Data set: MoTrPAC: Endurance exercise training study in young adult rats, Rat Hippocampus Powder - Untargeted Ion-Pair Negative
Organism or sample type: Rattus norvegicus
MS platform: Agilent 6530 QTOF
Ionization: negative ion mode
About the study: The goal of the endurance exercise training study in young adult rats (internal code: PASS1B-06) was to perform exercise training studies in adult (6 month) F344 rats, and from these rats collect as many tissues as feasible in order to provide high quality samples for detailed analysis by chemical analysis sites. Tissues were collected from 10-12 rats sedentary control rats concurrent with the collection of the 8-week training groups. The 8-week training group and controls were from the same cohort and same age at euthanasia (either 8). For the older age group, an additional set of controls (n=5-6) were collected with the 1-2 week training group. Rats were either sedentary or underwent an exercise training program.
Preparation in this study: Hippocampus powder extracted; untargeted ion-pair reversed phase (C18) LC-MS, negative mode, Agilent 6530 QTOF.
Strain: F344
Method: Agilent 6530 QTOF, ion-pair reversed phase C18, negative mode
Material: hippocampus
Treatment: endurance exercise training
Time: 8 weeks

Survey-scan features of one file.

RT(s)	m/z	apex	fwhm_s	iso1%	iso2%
942	364.210	1.8e3	6	-	-
942	361.236	1.4e3	8	-	-
942	711.281	1.3e3	9	-	-
942	471.265	1.3e3	11	-	-
942	965.538	1.0e3	18	-	-
942	739.416	1.0e3	9	-	-
943	389.301	4.0e3	4	-	-
943	279.233	2.9e3	5	-	-
943	568.355	2.1e3	11	51	-
943	923.524	1.6e3	19	-	-
943	732.622	1.0e3	10	-	-
944	567.343	3.5e3	8	-	-
944	564.367	2.1e3	9	49	-
944	438.298	1.0e3	10	-	-
945	920.543	9.9e2	14	-	-
945	930.508	9.6e2	45	-	-
945	676.388	9.4e2	7	-	-
945	932.534	9.4e2	14	-	-
946	402.298	1.1e3	23	-	-
946	628.436	1.0e3	5	-	-
947	480.310	3.0e3	6	40	-
947	627.430	1.4e3	8	-	-
947	312.172	1.3e3	34	-	-
947	565.288	1.1e3	5	-	-
947	666.396	9.7e2	7	-	-
948	543.342	3.6e3	7	-	-
948	540.365	2.4e3	7	-	-
948	805.441	1.9e3	5	64	40
948	924.528	9.9e2	27	-	-
948	1039.231	9.7e2	8	-	-
948	798.274	9.7e2	6	-	-
949	670.330	3.1e3	8	-	-
949	952.404	2.5e3	6	64	-
949	495.139	9.5e2	11	-	-
950	925.262	2.1e3	7	33	-
950	1010.240	1.9e3	6	53	-
950	664.385	1.2e3	14	-	-
950	821.034	9.6e2	68	-	-
951	59.015	4.3e3	24	-	-
951	755.307	2.4e3	8	40	-
951	415.307	1.7e3	10	-	-
951	628.316	9.6e2	17	-	-
952	464.313	2.4e3	7	48	-
952	997.740	1.0e3	76	-	-
953	596.356	2.9e3	8	34	-
953	329.248	2.7e3	6	-	-
953	610.374	1.9e3	10	-	-
953	877.502	1.5e3	8	67	53
953	506.326	1.4e3	6	-	-
953	491.324	1.2e3	17	-	-
954	569.358	2.9e3	9	42	-
954	611.369	2.4e3	7	43	-
954	701.400	2.3e3	7	43	-
954	566.382	1.7e3	8	43	-
954	566.101	1.0e3	64	-	-
955	907.528	2.0e3	19	-	-
955	1032.369	1.4e3	11	44	-
955	800.392	1.2e3	7	40	-
955	905.513	1.1e3	36	80	-
956	715.416	3.4e3	7	47	-
956	305.249	2.5e3	6	-	-
956	947.523	1.3e3	33	-	-
957	390.227	1.5e3	6	-	-
957	712.441	1.5e3	8	-	-
957	698.425	1.1e3	11	-	-
958	949.539	1.1e3	33	-	-
958	558.317	1.1e3	5	-	-
958	886.572	1.0e3	26	-	-
958	387.251	1.0e3	9	-	-
959	552.353	2.4e3	6	-	-
959	1160.132	2.1e3	7	35	-
959	647.293	1.3e3	6	-	-
959	283.265	1.3e3	14	-	-
959	415.311	1.0e3	10	-	-
959	543.306	9.7e2	5	-	-
960	820.221	4.3e3	7	43	-
960	905.198	3.6e3	7	34	-
960	990.176	3.2e3	7	37	-
960	562.312	2.8e3	8	40	-
960	1075.154	2.8e3	7	31	26
960	574.331	1.5e3	13	-	-
960	728.645	1.2e3	8	43	-
961	1003.674	2.7e3	7	59	-
961	562.356	2.0e3	12	-	-
961	1088.651	1.9e3	5	55	-
961	1173.631	1.4e3	5	55	-
963	1193.693	3.0e3	7	67	-
963	1181.195	2.2e3	14	51	-
963	495.298	1.3e3	6	-	-
963	1051.518	1.0e3	11	-	-
964	860.599	2.9e3	6	48	-
964	752.333	2.6e3	7	25	-
964	863.575	2.4e3	6	59	-
964	749.359	1.7e3	9	43	-
964	583.475	1.4e3	8	-	-
964	1105.741	1.2e3	6	-	-
964	848.539	1.0e3	21	-	-
965	425.189	3.3e3	9	-	-
965	507.191	2.0e3	10	-	-
965	923.864	1.5e3	9	75	33
